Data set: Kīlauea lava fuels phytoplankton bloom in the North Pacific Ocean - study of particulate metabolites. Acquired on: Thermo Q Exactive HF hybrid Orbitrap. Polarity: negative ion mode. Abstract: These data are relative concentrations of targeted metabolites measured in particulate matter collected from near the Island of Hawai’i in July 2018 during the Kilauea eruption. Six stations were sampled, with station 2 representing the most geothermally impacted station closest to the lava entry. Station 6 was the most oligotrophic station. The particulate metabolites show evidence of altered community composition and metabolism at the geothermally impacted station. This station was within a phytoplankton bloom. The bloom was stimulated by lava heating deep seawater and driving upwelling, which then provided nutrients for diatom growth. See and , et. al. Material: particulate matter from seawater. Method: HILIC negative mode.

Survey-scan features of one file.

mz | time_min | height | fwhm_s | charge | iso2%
160.9786 | 8.56 | 8.2e4 | 10 | - | -
60.8694 | 8.61 | 3.3e5 | 5 | - | -
330.8621 | 8.61 | 1.7e5 | 19 | - | -
84.0079 | 8.61 | 8.3e4 | 7 | - | -
61.0363 | 8.62 | 1.3e5 | 7 | - | -
256.8792 | 8.62 | 1.3e5 | 39 | - | -
168.0147 | 8.62 | 6.3e4 | 5 | - | -
253.8839 | 8.64 | 1.3e5 | 46 | - | -
187.1083 | 8.67 | 1.6e5 | 8 | - | -
308.6769 | 8.67 | 8.6e4 | 9 | - | -
171.8471 | 8.69 | 2.7e5 | 44 | - | -
258.7826 | 8.69 | 1.3e5 | 14 | - | -
136.9085 | 8.70 | 9.6e4 | 23 | - | -
268.7400 | 8.70 | 8.2e4 | 18 | - | -
61.0021 | 8.73 | 3.1e5 | 6 | - | -
61.0093 | 8.73 | 1.1e5 | 10 | - | -
143.9198 | 8.73 | 9.6e4 | 5 | - | -
178.8478 | 8.73 | 8.6e4 | 9 | - | -
148.1124 | 8.73 | 5.8e4 | 17 | - | -
116.0707 | 8.75 | 1.2e5 | 19 | - | -
223.8937 | 8.75 | 1.1e5 | 24 | - | -
218.8961 | 8.75 | 9.0e4 | 14 | - | -
61.0359 | 8.76 | 1.4e5 | 5 | - | -
292.0051 | 8.76 | 1.1e5 | 26 | - | -
228.0701 | 8.76 | 1.0e5 | 20 | - | -
129.0911 | 8.76 | 8.8e4 | 48 | - | -
412.1479 | 8.76 | 8.7e4 | 7 | - | -
179.8437 | 8.78 | 2.3e5 | 13 | - | -
446.5590 | 8.79 | 1.1e5 | 7 | - | -
346.7091 | 8.79 | 1.0e5 | 10 | - | -
450.5550 | 8.79 | 9.5e4 | 9 | - | -
258.8137 | 8.81 | 1.9e5 | 22 | - | -
278.7165 | 8.81 | 1.9e5 | 20 | - | -
290.0072 | 8.81 | 1.4e5 | 18 | - | -
386.6413 | 8.81 | 1.3e5 | 15 | - | -
61.0169 | 8.82 | 2.7e5 | 21 | - | -
109.0396 | 8.82 | 2.6e5 | 7 | - | -
226.7608 | 8.82 | 1.8e5 | 20 | - | -
384.6432 | 8.82 | 1.5e5 | 16 | - | -
448.5569 | 8.82 | 1.4e5 | 13 | - | -
320.7295 | 8.84 | 2.1e5 | 17 | - | -
60.9665 | 8.84 | 1.9e5 | 19 | - | -
280.7145 | 8.84 | 1.7e5 | 16 | - | -
198.8248 | 8.84 | 1.5e5 | 14 | - | -
227.7438 | 8.84 | 1.3e5 | 51 | - | -
61.0044 | 8.84 | 1.1e5 | 9 | - | -
302.6822 | 8.86 | 2.4e5 | 38 | - | -
80.9021 | 8.86 | 1.0e5 | 25 | - | -
322.7275 | 8.87 | 2.8e5 | 17 | - | -
202.8205 | 8.87 | 1.5e5 | 20 | - | -
255.8820 | 8.87 | 1.4e5 | 43 | - | -
324.7253 | 8.87 | 1.1e5 | 17 | - | -
177.8689 | 8.87 | 1.1e5 | 8 | - | -
98.0236 | 8.87 | 1.1e5 | 14 | - | -
348.7070 | 8.87 | 8.9e4 | 9 | - | -
60.9475 | 8.89 | 2.3e5 | 50 | - | -
78.9305 | 8.89 | 1.0e5 | 13 | - | -
79.0985 | 8.89 | 7.8e4 | 5 | - | -
61.0359 | 8.90 | 1.8e5 | 8 | - | -
61.0093 | 8.90 | 1.1e5 | 38 | - | -
111.0189 | 8.90 | 1.0e5 | 65 | - | -
382.6455 | 8.92 | 1.1e5 | 17 | - | -
80.7285 | 8.92 | 8.6e4 | 8 | - | -
61.0269 | 8.93 | 1.9e5 | 38 | - | -
221.8957 | 8.95 | 2.7e5 | 27 | - | -
200.8226 | 8.95 | 2.3e5 | 18 | - | -
260.8116 | 8.95 | 1.5e5 | 23 | - | -
138.9064 | 8.95 | 1.1e5 | 22 | - | -
196.8975 | 8.95 | 9.6e4 | 27 | - | -
181.8417 | 8.96 | 1.9e5 | 23 | - | -
256.8159 | 8.96 | 1.2e5 | 17 | - | -
218.8960 | 8.96 | 9.5e4 | 13 | - | -
304.6807 | 8.98 | 2.6e5 | 39 | - | -
306.6785 | 8.98 | 2.4e5 | 35 | - | -
92.0494 | 8.98 | 1.6e5 | 51 | - | -
258.7825 | 8.98 | 1.1e5 | 17 | - | -
138.0188 | 8.98 | 9.6e4 | 25 | - | -
91.0290 | 8.99 | 1.6e5 | 6 | - | -
109.0396 | 8.99 | 1.5e5 | 5 | - | -
268.7398 | 8.99 | 9.4e4 | 26 | - | -
219.8978 | 9.01 | 1.3e5 | 22 | - | -
61.0032 | 9.09 | 2.3e5 | 8 | - | -
256.0863 | 9.09 | 1.6e5 | 94 | - | -
199.1698 | 9.09 | 9.3e4 | 12 | - | -
307.6779 | 9.10 | 1.7e5 | 36 | - | -
72.9919 | 9.10 | 8.6e4 | 19 | - | -
293.1764 | 9.10 | 5.4e4 | 6 | - | -
308.6766 | 9.12 | 8.3e4 | 16 | - | -
114.0550 | 9.13 | 8.2e4 | 14 | - | -
212.0180 | 9.13 | 7.0e4 | 14 | - | -
117.0911 | 9.15 | 7.7e4 | 23 | - | -
266.7414 | 9.15 | 7.7e4 | 10 | - | -
117.0183 | 9.15 | 5.9e4 | 16 | - | -
148.9611 | 9.16 | 2.5e5 | 28 | - | -
116.9490 | 9.18 | 6.8e4 | 7 | - | -
115.0390 | 9.18 | 6.8e4 | 27 | - | -
133.9842 | 9.19 | 1.7e5 | 29 | - | -
61.0098 | 9.19 | 1.2e5 | 14 | - | -
282.0848 | 9.21 | 1.9e5 | 15 | - | -
60.9668 | 9.21 | 1.2e5 | 18 | - | -
